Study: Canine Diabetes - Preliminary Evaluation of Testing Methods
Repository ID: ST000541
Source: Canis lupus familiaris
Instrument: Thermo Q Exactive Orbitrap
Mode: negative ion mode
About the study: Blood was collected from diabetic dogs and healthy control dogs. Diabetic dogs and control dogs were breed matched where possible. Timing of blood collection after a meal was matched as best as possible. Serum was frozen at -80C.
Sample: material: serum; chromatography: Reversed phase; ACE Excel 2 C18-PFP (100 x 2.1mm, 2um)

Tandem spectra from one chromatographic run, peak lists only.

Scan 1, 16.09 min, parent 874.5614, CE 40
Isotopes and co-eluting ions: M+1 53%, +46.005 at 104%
{"mass_to_charge": [618.2982,385.6780,303.2336,116.9288,92.0877],
 "rel": [6,5,7,100,10]}

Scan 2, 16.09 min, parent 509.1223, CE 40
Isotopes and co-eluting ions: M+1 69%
{"mass_to_charge": [509.1288,453.2628,375.9492,177.9402,163.0760,111.0889,99.9254,79.9570,64.0719],
 "rel": [22,11,12,14,13,11,44,100,10]}

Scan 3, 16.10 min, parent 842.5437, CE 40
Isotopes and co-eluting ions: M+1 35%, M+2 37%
{"mass_to_charge": [428.3543,357.8033,115.6870,71.4810],
 "rel": [100,99,89,81]}

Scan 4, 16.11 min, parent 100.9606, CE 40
{"mass_to_charge": [100.9607,83.9304],
 "rel": [100,5]}

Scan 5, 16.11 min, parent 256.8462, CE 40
{"mass_to_charge": [117.9286,116.9286,99.9256],
 "rel": [1,100,8]}

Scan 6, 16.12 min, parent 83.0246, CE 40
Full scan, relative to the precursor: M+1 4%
{"mass_to_charge": [83.0247,68.0008,66.9585],
 "rel": [100,1,1]}

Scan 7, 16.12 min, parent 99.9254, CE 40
{"mass_to_charge": [99.9258,97.9314,83.9306,58.9848],
 "rel": [100,6,1,1]}

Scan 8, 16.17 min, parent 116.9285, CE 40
{"mass_to_charge": [116.9286,100.9261,99.9258],
 "rel": [100,1,36]}

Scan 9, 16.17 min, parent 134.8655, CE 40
{"mass_to_charge": [134.8658,99.9257],
 "rel": [100,34]}

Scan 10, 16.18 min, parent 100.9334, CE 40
{"mass_to_charge": [100.9335,83.9301],
 "rel": [100,1]}

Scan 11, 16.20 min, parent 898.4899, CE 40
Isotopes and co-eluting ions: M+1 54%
{"mass_to_charge": [869.0412,851.8987,641.2151,631.3412,448.6977,408.3311,273.7646,198.7901,173.8994,116.9286,112.9860,99.9258],
 "rel": [2,1,2,2,2,1,1,2,1,100,1,7]}

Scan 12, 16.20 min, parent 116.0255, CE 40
{"mass_to_charge": [116.0254,99.9258],
 "rel": [2,100]}

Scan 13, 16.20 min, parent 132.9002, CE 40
{"mass_to_charge": [132.9006,115.9205,106.0408,97.9313,91.0296,65.0139],
 "rel": [100,3,8,4,7,14]}

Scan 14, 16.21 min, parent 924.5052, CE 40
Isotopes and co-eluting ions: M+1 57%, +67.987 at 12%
{"mass_to_charge": [859.9950,243.9661,227.1613,210.8175,118.9275,117.9290,116.9286,99.9258],
 "rel": [2,2,2,2,2,8,100,7]}

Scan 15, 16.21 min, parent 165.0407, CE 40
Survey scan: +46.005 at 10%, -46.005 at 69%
{"mass_to_charge": [165.0416,149.0096,106.9907,96.9694,93.0012,92.0873,91.0218,78.9585,66.0091],
 "rel": [6,100,4,4,6,20,6,6,8]}

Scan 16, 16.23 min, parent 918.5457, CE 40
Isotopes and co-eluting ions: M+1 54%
{"mass_to_charge": [788.3720,759.9679,539.4772,219.1429,202.9052,112.9860],
 "rel": [30,26,26,25,23,100]}

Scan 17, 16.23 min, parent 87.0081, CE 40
{"mass_to_charge": [87.0084],
 "rel": [100]}

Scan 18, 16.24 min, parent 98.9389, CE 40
{"mass_to_charge": [98.9390,86.9273,78.9585,58.9851],
 "rel": [100,1,1,1]}

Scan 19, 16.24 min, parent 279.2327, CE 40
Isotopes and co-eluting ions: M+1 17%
{"mass_to_charge": [279.2340],
 "rel": [100]}

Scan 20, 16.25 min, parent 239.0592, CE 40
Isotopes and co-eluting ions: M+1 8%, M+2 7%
{"mass_to_charge": [223.0291,206.9975,194.9065,149.0095,141.1321,116.9286,102.9567,93.0014,92.0803,91.0215,74.9904],
 "rel": [100,3,5,9,3,3,2,15,7,17,15]}

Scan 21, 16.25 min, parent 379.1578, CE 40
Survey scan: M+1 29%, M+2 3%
{"mass_to_charge": [379.1582,317.9462,116.9285,115.9209,100.9338,99.9258,92.0808,86.8996,84.9384],
 "rel": [21,2,100,17,13,49,11,2,9]}

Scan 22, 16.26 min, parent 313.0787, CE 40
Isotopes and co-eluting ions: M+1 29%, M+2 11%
{"mass_to_charge": [115.9212,93.0011,91.0217,82.9096,74.9905],
 "rel": [6,44,100,3,47]}

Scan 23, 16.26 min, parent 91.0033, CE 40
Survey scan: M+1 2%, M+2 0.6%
{"mass_to_charge": [82.9627,65.0139],
 "rel": [21,100]}

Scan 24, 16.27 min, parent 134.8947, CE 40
{"mass_to_charge": [134.8946,99.9257],
 "rel": [100,7]}

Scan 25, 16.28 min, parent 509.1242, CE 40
{"mass_to_charge": [509.1245,340.0855,312.9808,202.2236,177.9401,163.0761,99.9258,79.9569,65.9784],
 "rel": [18,14,17,14,13,22,71,100,12]}

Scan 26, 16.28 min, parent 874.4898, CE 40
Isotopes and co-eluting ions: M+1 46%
{"mass_to_charge": [854.4076,676.6869,537.5144,451.9303,375.2134,278.8786,268.7647,145.9311,116.9287,76.0196],
 "rel": [5,5,5,5,5,4,5,4,100,4]}

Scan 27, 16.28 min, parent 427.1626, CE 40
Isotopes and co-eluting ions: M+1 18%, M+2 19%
{"mass_to_charge": [403.0925,312.8156,312.7758,303.0544,188.9707,104.0759],
 "rel": [100,81,92,83,75,79]}

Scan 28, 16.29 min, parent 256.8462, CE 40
{"mass_to_charge": [116.9285,99.9257],
 "rel": [100,6]}

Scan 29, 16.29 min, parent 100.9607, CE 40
{"mass_to_charge": [100.9608,92.0885,83.9304],
 "rel": [100,2,5]}

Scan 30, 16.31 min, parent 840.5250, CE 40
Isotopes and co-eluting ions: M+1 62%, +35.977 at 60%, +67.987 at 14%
{"mass_to_charge": [775.1458,499.0292,443.7974,303.2296,279.2327,262.2046,147.8384,104.0145,102.0581,78.9588,58.9904],
 "rel": [53,45,44,66,100,47,52,41,41,84,45]}

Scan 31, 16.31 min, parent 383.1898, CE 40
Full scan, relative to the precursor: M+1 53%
{"mass_to_charge": [383.1905,345.9085,309.3654,263.7948,211.8798,172.9833,116.9286,115.9206,100.9338,99.9259,51.0515],
 "rel": [38,6,6,6,6,6,100,14,8,42,5]}

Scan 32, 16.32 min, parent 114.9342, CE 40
{"mass_to_charge": [114.9342,97.9311],
 "rel": [100,35]}

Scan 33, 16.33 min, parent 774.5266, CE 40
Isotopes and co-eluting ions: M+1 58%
{"mass_to_charge": [715.6006,286.8881,279.2339,227.2007,160.1598,78.9586],
 "rel": [24,18,100,22,17,85]}

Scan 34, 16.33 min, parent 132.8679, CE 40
{"mass_to_charge": [132.8680,106.0409,91.0300,67.0298,65.0139],
 "rel": [100,2,1,1,3]}

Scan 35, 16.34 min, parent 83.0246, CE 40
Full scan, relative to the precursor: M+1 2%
{"mass_to_charge": [83.0247,68.0010,66.9587],
 "rel": [100,2,1]}

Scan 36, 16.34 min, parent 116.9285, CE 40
{"mass_to_charge": [116.9286,100.9261,99.9258],
 "rel": [100,2,39]}

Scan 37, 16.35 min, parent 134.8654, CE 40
{"mass_to_charge": [134.8657,99.9258],
 "rel": [100,21]}

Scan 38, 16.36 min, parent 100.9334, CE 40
{"mass_to_charge": [100.9334,83.9306],
 "rel": [100,2]}

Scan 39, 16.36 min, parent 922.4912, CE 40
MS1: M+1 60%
{"mass_to_charge": [116.9286,114.9344,99.9258],
 "rel": [100,2,7]}

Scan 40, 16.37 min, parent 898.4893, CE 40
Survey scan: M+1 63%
{"mass_to_charge": [851.6534,738.4004,707.7050,151.1414,116.9287,99.9258],
 "rel": [2,2,2,2,100,6]}
